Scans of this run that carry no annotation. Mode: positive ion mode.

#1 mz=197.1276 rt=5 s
Dominant (> 60 %): 113.035. Major (25–60 %): 155.089. Minor (5–25 %): 113.952, 155.078, 155.126, 155.980.

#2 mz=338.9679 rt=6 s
Dominant (> 60 %): 256.962, 338.969. Major (25–60 %): 98.978, 158.995. Minor (5–25 %): 102.124, 143.155, 219.015. Trace (≤ 5 %): 180.980, 196.917, 219.023.

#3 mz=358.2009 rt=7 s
Dominant (> 60 %): 341.093. Major (25–60 %): 256.964. Minor (5–25 %): 91.055, 358.203. Trace (≤ 5 %): 98.977, 152.063, 214.949, 229.039, 265.062, 298.002, 313.144, 339.974.

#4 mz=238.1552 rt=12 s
Dominant (> 60 %): 84.079, 196.099, 196.136, 196.909, 221.146. Major (25–60 %): 98.972, 112.047, 154.090, 159.992. Minor (5–25 %): 87.041, 88.108, 99.971, 109.037, 136.920, 149.049, 151.081, 152.916, 152.923, 155.075, 155.110, 160.029, 165.083, 169.887. Trace (≤ 5 %): 137.025, 154.053.

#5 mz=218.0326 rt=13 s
Dominant (> 60 %): 98.972. Major (25–60 %): 158.007. Minor (5–25 %): 54.986, 99.009, 139.995, 158.991, 159.022, 200.056. Trace (≤ 5 %): 116.943, 140.033, 157.897, 200.011.

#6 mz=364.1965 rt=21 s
Dominant (> 60 %): 262.981, 292.209. Major (25–60 %): 200.098, 282.127, 282.160, 304.166. Minor (5–25 %): 118.079, 200.065, 292.126.

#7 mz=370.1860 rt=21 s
Dominant (> 60 %): 370.184. Minor (5–25 %): 196.059, 246.953, 269.139, 288.154, 352.110. Trace (≤ 5 %): 104.994, 195.076, 196.090, 197.110, 206.005, 206.042, 269.001, 287.969, 288.122.

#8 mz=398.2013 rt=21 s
Dominant (> 60 %): 186.997, 231.133. Major (25–60 %): 131.031, 244.963, 247.123, 316.147, 380.174. Minor (5–25 %): 59.051, 224.098.

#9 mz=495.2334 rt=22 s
Dominant (> 60 %): 262.982, 268.998, 331.009, 344.987, 495.237. Major (25–60 %): 186.998, 248.957, 330.966. Minor (5–25 %): 104.992, 128.955, 167.002, 244.955, 248.987, 249.001, 249.015, 249.123, 263.003, 271.008, 279.082, 330.911, 331.094, 353.013, 374.911, 392.989, 412.971, 413.003, 413.078, 413.263, 416.975, 423.242, 423.252, 426.999, 432.999, 435.008, 451.230, 490.947.

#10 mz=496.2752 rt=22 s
Dominant (> 60 %): 269.000. Major (25–60 %): 104.991, 186.994, 244.952, 433.008, 455.192. Minor (5–25 %): 105.029, 187.025, 237.110, 252.974, 270.001, 331.019, 331.077, 353.996, 365.148, 414.186, 424.244, 436.185, 436.223, 452.248, 477.034, 477.075, 496.280. Trace (≤ 5 %): 408.957, 433.046, 461.199.

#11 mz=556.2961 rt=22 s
Dominant (> 60 %): 268.997, 515.006. Major (25–60 %): 186.995, 433.005. Minor (5–25 %): 104.992, 237.105, 238.109, 351.005, 392.096, 392.167. Trace (≤ 5 %): 156.041, 215.130, 269.142, 310.109, 350.990, 414.083, 474.110, 496.094, 516.002.

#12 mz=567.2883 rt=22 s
Dominant (> 60 %): 259.088, 268.999, 331.073, 344.983, 403.062, 413.067, 485.046. Major (25–60 %): 186.994, 254.991, 426.996, 455.191, 485.069, 506.965, 507.071, 507.116. Minor (5–25 %): 104.990, 237.106, 238.967, 262.989, 331.087, 341.096, 343.121, 402.938, 403.171, 418.993, 446.956, 484.950, 485.001, 485.154, 485.173, 485.222, 500.993, 506.947, 507.226, 514.991, 536.955.

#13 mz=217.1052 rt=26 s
Dominant (> 60 %): 217.106. Major (25–60 %): 98.976. Minor (5–25 %): 155.069.

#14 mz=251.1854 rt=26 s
Dominant (> 60 %): 149.020, 251.188. Major (25–60 %): 59.057, 121.028, 191.104, 234.169. Minor (5–25 %): 57.038, 59.049, 93.040, 95.089, 113.951, 125.089, 149.028, 169.127, 175.124, 177.050. Trace (≤ 5 %): 128.953, 130.974, 233.114.

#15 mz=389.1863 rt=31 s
Dominant (> 60 %): 389.186. Major (25–60 %): 105.070, 106.073. Minor (5–25 %): 107.080, 121.068. Trace (≤ 5 %): 94.075, 120.053, 122.069, 129.045, 130.057, 141.071, 143.082, 147.059, 267.117, 268.126, 283.106.

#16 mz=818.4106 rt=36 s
Dominant (> 60 %): 415.213. Major (25–60 %): 387.182, 432.237, 818.410. Minor (5–25 %): 119.086, 281.140, 404.208.

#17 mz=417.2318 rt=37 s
Dominant (> 60 %): 119.086, 120.088. Minor (5–25 %): 89.110, 91.057, 107.085, 117.069, 121.087, 121.096, 135.077, 136.087, 137.081, 190.938, 234.891, 252.941, 282.143, 297.132, 310.928.

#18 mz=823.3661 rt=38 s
Dominant (> 60 %): 437.193. Major (25–60 %): 409.161. Minor (5–25 %): 823.368.

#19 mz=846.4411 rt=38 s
Dominant (> 60 %): 415.211. Major (25–60 %): 432.237, 846.437. Minor (5–25 %): 119.086, 281.137.

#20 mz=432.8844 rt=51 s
Dominant (> 60 %): 432.890. Major (25–60 %): 415.199, 415.223. Minor (5–25 %): 98.986, 119.085, 120.089, 208.954, 210.952, 281.143, 320.911, 322.909, 388.176, 416.197, 416.215, 416.237. Trace (≤ 5 %): 80.972, 105.067, 135.079, 212.943, 288.871, 294.860, 322.922.

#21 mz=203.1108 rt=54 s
Dominant (> 60 %): 82.999, 101.009, 143.057. Major (25–60 %): 128.955, 143.015, 161.968, 203.112. Minor (5–25 %): 101.951, 162.009.

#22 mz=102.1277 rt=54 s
Dominant (> 60 %): 60.048, 102.130. Minor (5–25 %): 58.068, 60.085. Trace (≤ 5 %): 74.098.

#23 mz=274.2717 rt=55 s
Dominant (> 60 %): 274.273. Major (25–60 %): 212.240. Minor (5–25 %): 88.114, 172.991, 173.130, 183.102, 201.044, 229.197, 232.125, 257.177. Trace (≤ 5 %): 57.073, 81.072, 155.097, 215.130, 221.152, 239.137.

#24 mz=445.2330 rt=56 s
Dominant (> 60 %): 445.234. Major (25–60 %): 59.062. Minor (5–25 %): 280.968, 339.003, 384.994. Trace (≤ 5 %): 147.087, 176.901, 176.936, 236.936, 278.913, 297.010, 304.937, 322.910, 324.978, 340.985, 343.984, 382.986.

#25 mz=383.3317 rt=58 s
Dominant (> 60 %): 383.331. Minor (5–25 %): 322.996. Trace (≤ 5 %): 57.075, 59.063, 81.072, 102.088, 130.931, 142.078, 147.113, 149.135, 157.101, 172.979, 173.101, 174.924, 175.111, 180.082, 190.990, 195.077, 201.167, 218.948, 223.092, 227.056, 235.030, 242.194, 256.959, 256.990, 260.958, 260.980, 262.906, 278.962, 280.993, 322.964, 325.286, 325.298, 338.997, 339.014.

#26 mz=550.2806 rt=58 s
Dominant (> 60 %): 550.278. Major (25–60 %): 505.221. Minor (5–25 %): 105.069, 119.049, 265.106, 385.167, 505.202. Trace (≤ 5 %): 69.033, 129.051, 256.964, 272.253, 383.961, 385.189, 399.162, 399.178, 399.200, 533.276, 533.321.

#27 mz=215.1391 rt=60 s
Dominant (> 60 %): 113.951, 154.977. Minor (5–25 %): 69.961, 71.940, 131.958, 154.934, 155.010, 155.994, 174.003, 180.059. Trace (≤ 5 %): 112.921, 139.014, 198.127.

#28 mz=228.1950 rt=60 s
Dominant (> 60 %): 175.146. Major (25–60 %): 55.053, 98.981, 109.106, 127.090. Minor (5–25 %): 71.055, 81.072, 83.083, 147.121, 149.061, 151.071.

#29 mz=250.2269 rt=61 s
Dominant (> 60 %): 166.135, 250.226. Major (25–60 %): 124.088, 208.178. Minor (5–25 %): 84.078, 123.083, 167.153, 189.961. Trace (≤ 5 %): 59.063, 108.080.

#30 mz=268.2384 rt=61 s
Dominant (> 60 %): 98.985. Minor (5–25 %): 80.974, 155.045, 156.050, 211.108, 212.114.

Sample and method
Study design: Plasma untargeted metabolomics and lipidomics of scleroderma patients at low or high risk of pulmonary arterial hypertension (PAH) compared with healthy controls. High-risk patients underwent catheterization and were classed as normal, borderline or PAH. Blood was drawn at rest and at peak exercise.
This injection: material: lipid standards; run type: standard; method: reversed-phase LC-MS, positive mode, QTOF
Title: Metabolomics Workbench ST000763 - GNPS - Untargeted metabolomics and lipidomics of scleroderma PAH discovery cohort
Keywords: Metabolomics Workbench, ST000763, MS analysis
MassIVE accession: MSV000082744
